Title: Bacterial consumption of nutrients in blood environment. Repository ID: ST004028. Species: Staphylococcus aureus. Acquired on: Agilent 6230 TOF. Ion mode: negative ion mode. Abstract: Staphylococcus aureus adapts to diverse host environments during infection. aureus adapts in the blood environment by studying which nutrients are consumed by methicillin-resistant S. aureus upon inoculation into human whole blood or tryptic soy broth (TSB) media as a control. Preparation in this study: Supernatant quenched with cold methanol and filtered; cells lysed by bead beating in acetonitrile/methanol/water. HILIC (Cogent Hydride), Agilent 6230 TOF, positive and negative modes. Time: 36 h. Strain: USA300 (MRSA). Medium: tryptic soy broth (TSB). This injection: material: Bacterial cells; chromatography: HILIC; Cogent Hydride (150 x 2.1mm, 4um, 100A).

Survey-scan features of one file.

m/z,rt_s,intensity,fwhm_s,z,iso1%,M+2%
324.096,105,1.3e4,8,-,-,-
727.341,105,1.3e4,4,-,-,-
211.804,105,1.2e4,9,-,-,-
713.323,105,1.1e4,5,-,-,-
330.115,105,9.3e3,4,-,-,-
434.182,105,7.4e3,6,-,-,-
325.083,105,6.4e3,4,-,-,-
437.141,106,4.4e4,8,-,-,-
471.178,106,2.6e4,5,-,-,-
301.023,106,2.5e4,4,-,-,-
475.168,106,2.1e4,6,-,-,-
411.157,106,2.0e4,5,-,-,-
431.176,106,2.0e4,6,-,-,-
166.039,106,1.5e4,6,-,-,-
508.217,107,4.5e4,6,-,-,-
478.207,107,3.8e4,10,-,-,-
368.099,107,3.0e4,8,-,-,-
298.138,107,2.8e4,7,-,-,-
346.113,107,1.5e4,7,-,-,-
201.800,108,2.4e4,6,-,-,-
160.841,108,2.2e4,10,-,-,-
162.838,108,2.0e4,10,-,-,-
462.026,108,1.6e4,6,-,-,-
84.976,108,1.1e4,13,-,-,-
193.814,108,1.1e4,4,-,-,-
281.089,109,4.1e4,4,-,-,-
374.146,109,3.9e4,7,-,-,-
1053.870,109,3.5e4,15,-,-,-
566.279,109,3.4e4,6,-,-,-
290.086,109,2.6e4,8,-,-,-
600.251,109,2.3e4,6,-,-,-
154.927,109,2.2e4,13,-,-,-
796.312,109,2.2e4,6,-,-,-
421.154,109,2.0e4,7,-,-,-
232.764,109,1.9e4,5,-,-,-
546.237,109,1.8e4,4,-,-,-
96.921,109,1.7e4,6,-,-,-
251.049,109,1.5e4,6,-,-,-
102.956,109,9.3e3,4,-,-,-
156.924,109,8.8e3,9,-,-,-
854.272,109,6.7e3,5,-,-,-
429.162,110,4.5e4,8,-,-,-
449.178,110,3.0e4,5,-,-,-
287.046,110,1.4e4,5,-,-,-
138.979,111,5.1e4,4,-,-,-
935.339,111,4.6e4,4,1,40,-
385.070,111,4.0e4,4,-,-,-
329.061,111,3.4e4,6,-,-,-
343.080,111,3.4e4,6,-,-,-
844.240,111,3.2e4,3,-,-,-
280.967,111,3.0e4,5,-,-,-
417.007,111,2.7e4,4,-,-,-
953.349,111,2.3e4,4,-,-,-
377.013,112,5.1e4,6,-,-,-
759.224,112,5.0e4,3,1,39,-
315.058,112,4.9e4,5,-,-,-
336.973,112,3.6e4,6,-,-,-
599.126,112,2.8e4,6,-,-,-
856.226,112,2.4e4,4,-,-,-
241.000,112,9.3e3,7,-,-,-
263.016,113,5.1e4,7,-,-,-
363.032,113,3.9e4,9,-,-,-
271.032,113,3.1e4,4,-,-,-
698.227,113,3.1e4,6,1,40,-
664.256,113,3.1e4,5,1,36,-
316.037,113,2.7e4,8,-,-,-
498.149,113,2.4e4,8,-,-,-
436.148,113,1.6e4,7,-,-,-
360.116,113,1.5e4,5,-,-,-
613.146,113,1.4e4,4,-,-,-
476.105,113,1.0e4,4,-,-,-
534.128,113,9.8e3,4,-,-,-
601.170,113,9.1e3,7,-,-,-
894.290,113,8.1e3,10,-,-,-
79.957,113,6.9e3,13,-,-,-
442.095,114,4.1e4,6,-,-,-
360.034,114,3.9e4,9,1,33,-
992.267,114,3.7e4,6,1,42,-
115.920,114,3.0e4,13,-,-,-
541.155,114,2.5e4,12,-,-,-
568.162,114,2.3e4,13,1,42,-
375.111,114,2.2e4,7,-,-,-
511.164,114,2.2e4,6,-,-,-
1090.244,114,1.8e4,5,-,-,-
133.923,114,1.7e4,12,-,-,-
444.091,114,1.6e4,8,-,-,-
474.104,114,1.5e4,6,-,-,-
670.174,114,1.4e4,8,-,-,-
566.212,114,1.4e4,5,-,-,-
658.176,114,1.2e4,6,-,-,-
526.132,114,1.1e4,10,-,-,-
538.184,114,1.1e4,7,-,-,-
351.071,114,1.1e4,6,-,-,-
594.184,114,7.6e3,7,-,-,-
614.158,114,7.0e3,4,-,-,-
409.145,115,4.2e4,13,-,-,-
325.021,115,3.3e4,4,-,-,-
1065.925,115,2.7e4,12,-,-,-
501.138,115,2.5e4,8,-,-,-
383.092,115,2.1e4,7,-,-,-
